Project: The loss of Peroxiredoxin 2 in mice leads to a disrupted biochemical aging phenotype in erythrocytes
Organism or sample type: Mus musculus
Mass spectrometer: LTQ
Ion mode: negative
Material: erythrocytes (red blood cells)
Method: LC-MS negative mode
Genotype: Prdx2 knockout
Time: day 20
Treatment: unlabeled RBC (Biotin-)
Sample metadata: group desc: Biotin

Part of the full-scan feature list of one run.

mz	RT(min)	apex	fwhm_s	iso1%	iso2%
357.2	3.97	1.6e3	4	-	-
302.6	3.97	1.6e3	5	-	-
570.3	3.97	1.4e3	7	-	-
564.6	3.97	1.4e3	10	-	-
417.1	3.98	2.4e3	6	-	-
267.3	3.98	2.2e3	4	-	-
363.2	3.98	2.1e3	3	-	-
536.1	3.98	1.5e3	5	-	-
274.3	3.98	1.4e3	3	-	-
370.6	3.98	2.9e3	6	40	-
350.7	3.98	2.7e3	10	-	-
703.7	3.98	1.8e3	2	-	-
418.7	3.98	1.8e3	3	-	-
395.4	3.98	1.8e3	4	-	-
348.3	3.98	1.5e3	2	-	-
504.5	3.98	1.3e3	3	-	-
343.2	3.99	1.6e3	4	-	-
238.2	3.99	1.4e3	18	-	-
260.3	4.00	1.4e3	10	-	-
289.0	4.00	1.4e3	3	-	-
332.7	4.00	1.4e3	4	-	-
374.3	4.00	1.3e3	2	-	-
259.2	4.01	3.1e3	3	-	-
670.6	4.01	1.7e3	2	-	-
386.7	4.01	1.7e3	7	-	-
484.7	4.01	1.5e3	4	-	-
456.1	4.02	2.1e3	8	-	-
266.4	4.02	1.9e3	7	-	-
452.6	4.02	1.6e3	2	-	-
601.7	4.02	1.6e3	5	-	-
562.6	4.02	1.4e3	7	-	-
468.4	4.02	1.4e3	4	-	-
451.2	4.02	1.3e3	6	-	-
313.2	4.02	1.4e4	2	-	-
401.0	4.02	2.4e3	8	-	-
540.3	4.02	1.8e3	3	-	-
215.2	4.03	1.1e4	2	-	-
314.3	4.03	1.0e4	2	-	-
440.0	4.03	4.3e3	6	-	-
501.0	4.03	3.6e3	2	-	-
221.1	4.03	3.4e3	4	-	-
355.0	4.03	3.4e3	3	-	-
300.8	4.03	3.3e3	4	-	-
326.7	4.03	3.1e3	3	29	-
385.0	4.03	2.7e3	4	40	-
715.6	4.03	2.6e3	2	-	-
624.0	4.03	2.5e3	1	-	-
684.4	4.03	2.5e3	3	-	-
817.7	4.03	1.9e3	4	-	-
389.3	4.03	1.9e3	2	-	-
463.0	4.03	1.8e3	4	-	-
610.8	4.03	1.8e3	4	-	-
660.8	4.03	1.8e3	1	-	-
548.1	4.03	1.7e3	3	-	-
464.4	4.03	1.6e3	2	-	-
391.1	4.03	1.4e3	2	-	-
493.1	4.03	1.4e3	4	-	-
218.1	4.04	4.5e3	3	-	-
610.1	4.04	3.6e3	3	-	-
518.6	4.04	3.0e3	2	-	-
544.6	4.04	2.8e3	1	-	-
252.2	4.04	2.8e3	5	-	-
330.3	4.04	2.4e3	3	-	-
126.2	4.04	2.3e3	9	-	-
224.2	4.04	2.2e3	3	-	-
607.6	4.04	2.1e3	3	-	-
382.0	4.04	2.1e3	5	-	-
546.5	4.04	2.0e3	3	-	-
236.3	4.04	2.0e3	3	-	-
606.6	4.04	2.0e3	4	-	-
745.5	4.04	1.9e3	3	-	-
510.1	4.04	1.8e3	4	-	-
523.7	4.04	1.7e3	4	-	-
306.6	4.04	1.7e3	3	-	-
631.6	4.04	1.7e3	2	-	-
541.3	4.04	1.7e3	4	-	-
406.7	4.04	1.7e3	2	-	-
362.1	4.04	1.6e3	3	-	-
553.7	4.04	1.6e3	4	-	-
415.3	4.04	1.6e3	3	-	-
732.9	4.04	1.6e3	3	-	-
424.6	4.04	1.4e3	3	-	-
503.6	4.04	1.4e3	6	-	-
335.8	4.04	1.4e3	3	-	-
314.9	4.04	1.6e4	3	-	-
220.1	4.04	1.3e4	3	-	-
316.1	4.04	1.2e4	2	-	-
253.2	4.04	1.1e4	3	-	-
203.1	4.04	1.0e4	3	-	-
463.6	4.04	2.9e3	2	-	-
335.3	4.04	2.8e3	3	-	-
776.3	4.04	2.8e3	2	-	-
502.0	4.04	2.6e3	2	-	-
354.4	4.04	2.6e3	2	-	-
862.2	4.04	2.5e3	3	-	-
536.4	4.04	2.5e3	2	-	-
659.9	4.04	2.4e3	3	-	-
324.3	4.04	2.3e3	3	-	-
234.1	4.04	2.3e3	5	-	-
634.3	4.04	2.2e3	3	-	-
491.4	4.04	2.1e3	3	-	-
951.1	4.04	2.0e3	3	-	-
481.5	4.04	2.0e3	4	-	-
638.3	4.04	1.9e3	3	-	-
582.8	4.04	1.9e3	2	-	-
217.3	4.04	1.8e3	6	-	-
616.4	4.04	1.8e3	3	-	-
854.6	4.04	1.5e3	7	-	-
473.4	4.04	1.4e3	4	-	-
410.3	4.04	1.3e3	5	-	-
539.0	4.04	1.3e3	3	-	-
219.2	4.05	1.1e4	3	-	-
282.4	4.05	6.8e3	3	-	-
603.9	4.05	6.5e3	2	-	-
142.2	4.05	2.9e3	3	-	-
278.3	4.05	2.8e3	4	-	-
838.2	4.05	2.6e3	2	-	-
875.2	4.05	2.1e3	3	-	-
461.9	4.05	1.8e3	4	-	-
331.4	4.05	1.8e3	9	-	-
657.1	4.05	1.7e3	3	-	-
437.6	4.05	1.7e3	3	-	-
508.3	4.05	1.7e3	3	-	-
524.5	4.05	1.7e3	2	-	-
479.6	4.05	1.6e3	5	-	-
304.1	4.05	1.6e3	3	-	-
671.6	4.05	1.4e3	3	-	-
861.1	4.05	1.3e3	3	-	-
372.6	4.06	3.6e3	6	-	-
286.5	4.06	3.4e3	7	-	-
398.6	4.06	2.4e3	4	-	-
520.3	4.06	2.4e3	2	-	-
392.7	4.06	2.2e3	5	-	-
477.3	4.06	2.1e3	3	-	-
368.5	4.06	1.7e3	5	-	-
323.1	4.06	1.7e3	6	-	-
291.2	4.06	1.7e3	3	-	-
414.4	4.06	1.6e3	6	-	-
422.9	4.06	1.5e3	3	-	-
418.4	4.06	3.8e3	12	-	-
272.9	4.06	3.1e3	5	-	-
233.2	4.06	2.8e3	7	-	-
371.1	4.06	1.8e3	3	-	-
421.6	4.06	1.7e3	2	-	-
731.6	4.06	1.6e3	3	-	-
353.1	4.06	1.4e3	2	-	-
396.4	4.06	1.3e3	3	-	-
308.7	4.06	1.3e3	7	-	-
810.4	4.06	1.3e3	3	-	-
626.2	4.07	3.5e3	3	44	-
247.1	4.07	2.0e3	10	-	-
388.7	4.07	1.9e3	5	-	-
771.5	4.07	1.6e3	2	-	-
739.8	4.07	1.4e3	3	-	-
353.5	4.07	1.3e3	2	-	-
373.0	4.08	2.4e3	2	-	-
268.1	4.08	2.3e3	2	-	-
411.6	4.08	1.7e3	3	-	-
341.2	4.08	1.6e3	1	-	-
470.4	4.08	1.4e3	8	-	-
313.1	4.08	8.9e3	2	-	-
314.3	4.08	4.7e3	2	-	-
381.5	4.08	1.4e3	3	-	-
170.2	4.09	3.9e3	3	-	-
686.2	4.09	3.6e3	3	-	-
302.5	4.09	3.5e3	3	-	-
293.3	4.09	3.1e3	3	-	-
687.4	4.09	2.7e3	3	-	-
306.1	4.09	2.4e3	2	-	-
685.6	4.09	1.9e3	3	-	-
632.0	4.09	1.8e3	2	57	-
493.8	4.09	1.6e3	7	-	-
340.5	4.09	1.5e3	4	-	-
189.1	4.10	5.2e3	3	-	-
686.6	4.10	3.4e3	2	-	-
330.6	4.10	2.6e3	4	-	-
300.8	4.10	2.5e3	6	-	-
648.4	4.10	1.8e3	2	-	-
304.5	4.10	1.4e3	2	-	-
301.6	4.11	6.5e3	3	-	-
350.9	4.11	2.0e3	2	-	-
440.4	4.11	3.3e3	3	-	-
264.3	4.11	2.7e3	5	-	-
585.7	4.11	2.5e3	3	-	-
428.9	4.11	1.4e3	9	-	-
305.2	4.11	1.4e3	6	-	-
432.6	4.12	2.2e3	9	-	-
412.6	4.12	1.8e3	2	-	-
520.7	4.12	1.6e3	3	-	-
840.9	4.12	1.3e3	3	-	-
463.5	4.13	2.3e3	2	-	-
343.7	4.13	2.1e3	3	-	-
326.3	4.13	2.0e3	2	-	-
300.3	4.13	2.0e3	6	-	-
417.5	4.13	1.9e3	4	-	-
568.2	4.13	1.8e3	2	-	-
262.3	4.13	1.8e3	6	-	-
776.2	4.13	1.5e3	4	-	-
471.9	4.13	1.3e3	4	-	-
193.1	4.14	3.6e3	3	-	-
280.6	4.14	3.2e3	7	-	-
363.4	4.14	2.0e3	5	-	-
429.7	4.14	2.0e3	2	-	-
374.8	4.14	2.0e3	4	-	-
342.4	4.14	1.9e3	4	-	-
426.5	4.14	1.8e3	5	-	-
296.6	4.14	1.7e3	2	-	-
452.9	4.14	1.6e3	4	-	-
448.9	4.14	1.5e3	3	-	-
763.1	4.14	1.5e3	4	-	-
328.8	4.14	3.5e3	18	-	-
250.2	4.14	3.0e3	4	-	-
316.0	4.14	2.6e3	4	-	-
443.5	4.14	2.5e3	3	-	-
273.1	4.14	2.1e3	4	-	-
378.5	4.14	2.1e3	3	-	-
294.1	4.14	1.8e3	2	-	-
503.9	4.14	1.6e3	6	-	-
343.1	4.15	2.7e3	4	-	-
286.6	4.15	2.5e3	6	-	-
370.9	4.15	2.1e3	3	-	-
513.4	4.15	1.5e3	5	-	-
687.2	4.15	1.3e3	5	-	-
439.9	4.16	2.2e3	4	-	-
325.2	4.16	2.1e3	5	-	-
272.5	4.16	2.1e3	9	-	-
434.4	4.16	2.0e3	15	-	-
274.0	4.16	1.7e3	2	-	-
416.8	4.16	1.6e3	5	-	-
336.8	4.16	1.5e3	3	-	-
162.1	4.17	9.1e3	3	-	-
249.2	4.17	2.4e3	8	-	-
263.2	4.17	1.6e3	16	-	-
490.3	4.17	1.5e3	4	-	-
308.5	4.17	1.5e3	12	-	-
586.4	4.17	1.4e3	5	-	-
423.4	4.17	1.4e3	6	-	-
313.2	4.17	7.2e3	5	-	-
399.3	4.17	2.7e3	5	-	-
348.5	4.17	1.8e3	6	-	-
474.5	4.17	1.8e3	7	-	-
424.5	4.17	1.6e3	2	-	-
354.9	4.17	1.5e3	7	-	-
268.2	4.17	1.5e3	9	-	-
462.5	4.18	1.8e3	10	-	-
504.3	4.18	1.8e3	2	-	-
517.7	4.18	1.8e3	2	-	-
564.1	4.18	1.4e3	9	-	-
574.6	4.19	1.7e3	3	-	-
366.5	4.19	1.6e3	5	-	-
440.7	4.20	4.2e3	5	-	-
246.1	4.20	2.2e3	8	-	-
328.3	4.20	2.1e3	4	-	-
258.4	4.20	1.6e3	12	-	-
520.2	4.20	1.5e3	6	-	-
343.0	4.20	2.5e3	5	-	-
330.5	4.20	2.4e3	4	-	-
386.7	4.20	2.2e3	2	-	-
417.6	4.20	2.2e3	3	-	-
326.2	4.20	2.2e3	2	-	-
476.2	4.20	1.9e3	3	-	-
396.8	4.20	1.9e3	9	-	-
618.3	4.20	1.8e3	3	-	-
565.0	4.20	1.5e3	5	-	-
408.5	4.20	1.4e3	6	-	-
387.9	4.20	1.3e3	4	-	-
228.2	4.21	3.9e3	19	-	-
353.1	4.21	1.6e3	8	-	-
413.2	4.21	1.5e3	3	-	-
534.9	4.21	1.5e3	5	-	-
478.5	4.21	1.5e3	10	-	-
655.2	4.21	1.4e3	5	-	-
749.3	4.21	1.4e3	5	-	-
628.4	4.21	1.3e3	6	-	-
502.2	4.22	5.9e3	5	-	-
250.3	4.22	2.5e3	5	-	-
480.4	4.22	2.2e3	4	-	-
350.7	4.22	2.2e3	5	-	-
542.5	4.22	1.9e3	4	-	-
335.7	4.22	1.7e3	8	-	-
495.4	4.22	1.6e3	3	-	-
414.6	4.22	1.6e3	2	-	-
396.3	4.22	1.5e3	3	-	-
240.5	4.22	1.4e3	4	-	-
455.5	4.22	1.3e3	5	-	-
539.9	4.23	1.6e3	4	-	-
282.5	4.23	3.7e3	3	-	-
523.8	4.23	2.1e3	10	-	-
357.8	4.23	2.1e3	4	-	-
468.5	4.23	2.0e3	3	46	-
388.8	4.23	1.5e3	5	-	-
239.1	4.24	3.2e3	5	-	-
415.3	4.24	1.9e3	2	-	-
720.3	4.24	1.7e3	5	-	-
404.4	4.24	1.5e3	3	-	-
461.4	4.24	1.5e3	4	-	-
484.4	4.25	2.0e3	8	-	-
363.5	4.25	1.9e3	5	-	-
572.6	4.25	1.5e3	7	-	-
524.4	4.26	2.1e3	8	-	-
287.5	4.26	1.9e3	3	-	-
672.5	4.26	1.5e3	2	-	-
350.3	4.26	1.4e3	3	-	-
493.7	4.26	1.4e3	4	-	-
545.5	4.26	1.4e3	6	-	-
619.7	4.26	1.4e3	5	-	-
577.4	4.26	1.3e3	6	-	-
265.1	4.26	2.0e3	11	-	-
326.6	4.26	2.0e3	9	-	-
500.7	4.26	1.6e3	12	-	-
477.5	4.26	1.6e3	5	-	-
461.8	4.26	1.5e3	5	-	-
465.1	4.26	1.4e3	3	-	-
454.3	4.26	1.4e3	5	-	-
342.6	4.27	1.9e3	4	-	-
353.3	4.27	1.8e3	8	-	-
390.5	4.27	1.5e3	5	-	-
427.8	4.27	1.4e3	4	-	-
287.1	4.28	2.2e3	10	-	-
498.0	4.28	1.6e3	3	-	-
457.6	4.28	1.5e3	4	-	-
155.1	4.29	8.3e3	7	-	-
282.4	4.29	4.2e3	25	-	-
286.7	4.29	2.4e3	5	-	-
280.6	4.29	2.2e3	4	-	-
371.3	4.29	2.0e3	8	-	-
511.6	4.29	1.6e3	4	-	-
397.7	4.29	1.6e3	5	-	-
429.4	4.29	1.5e3	14	-	-
324.3	4.29	1.3e3	3	-	-
373.2	4.29	3.4e3	3	-	-
373.8	4.29	2.6e3	5	-	-
309.1	4.29	2.1e3	5	-	-
454.7	4.29	1.5e3	2	-	-
366.6	4.29	1.5e3	5	-	-
788.5	4.29	1.3e3	5	-	-
191.1	4.30	2.8e3	4	-	-
216.6	4.30	2.4e3	8	-	-
357.2	4.30	2.4e3	4	-	-
412.3	4.30	1.9e3	3	-	-
442.7	4.30	1.9e3	5	-	-
248.3	4.30	1.8e3	7	-	-
634.3	4.30	1.6e3	5	-	-
446.3	4.30	1.3e3	4	-	-
559.6	4.30	1.3e3	5	-	-
127.2	4.31	8.2e3	4	-	-
418.5	4.31	4.5e3	7	-	-
329.2	4.31	4.4e3	7	-	-
518.3	4.31	2.2e3	3	-	-
661.4	4.31	1.5e3	4	66	-
352.3	4.31	1.5e3	4	-	-
479.6	4.31	1.4e3	9	-	-
431.6	4.31	1.4e3	7	-	-
468.7	4.31	1.4e3	7	-	-
540.7	4.31	1.4e3	6	-	-
496.4	4.31	1.3e3	11	-	-
440.5	4.32	4.8e3	12	35	-
118.2	4.32	3.4e3	7	-	-
372.3	4.32	2.6e3	3	-	-
305.2	4.32	2.4e3	2	-	-
222.2	4.32	2.1e3	5	-	-
424.7	4.32	2.0e3	5	-	-
394.5	4.32	1.8e3	5	-	-
400.2	4.32	1.7e3	5	-	-
456.0	4.32	1.7e3	7	-	-
433.8	4.32	1.5e3	8	-	-
529.1	4.32	1.4e3	5	-	-
516.4	4.32	1.4e3	4	-	-
570.4	4.32	1.4e3	7	-	-
416.2	4.32	7.2e3	2	41	-
300.7	4.32	3.5e3	4	-	-
340.6	4.32	2.0e3	4	-	-
484.2	4.32	1.7e3	6	-	-
624.7	4.32	1.6e3	7	-	-
669.2	4.32	1.6e3	9	-	-
670.4	4.32	1.5e3	4	-	-
499.3	4.32	1.4e3	6	-	-
580.3	4.32	1.4e3	5	-	-
286.4	4.33	2.2e3	5	-	-
501.5	4.33	2.0e3	7	-	-
568.6	4.33	1.5e3	3	58	-
409.6	4.33	1.4e3	9	-	-
546.6	4.33	1.3e3	2	-	-
242.4	4.34	4.9e3	10	-	-
475.8	4.34	1.9e3	4	-	-
443.6	4.34	1.6e3	4	-	-
335.6	4.34	1.5e3	10	-	-
343.1	4.35	2.3e3	5	-	-
408.0	4.35	2.3e3	3	-	-
618.3	4.35	2.2e3	4	-	-
639.0	4.35	2.0e3	4	-	-
564.1	4.35	1.8e3	3	-	-
363.1	4.35	1.8e3	9	-	-
325.4	4.35	1.7e3	7	-	-
296.4	4.35	1.6e3	10	-	-
497.0	4.35	1.4e3	5	-	-
457.6	4.35	1.4e3	5	-	-
392.1	4.35	1.4e3	13	-	-
261.2	4.35	6.8e3	2	30	-
619.2	4.35	2.4e3	2	39	-
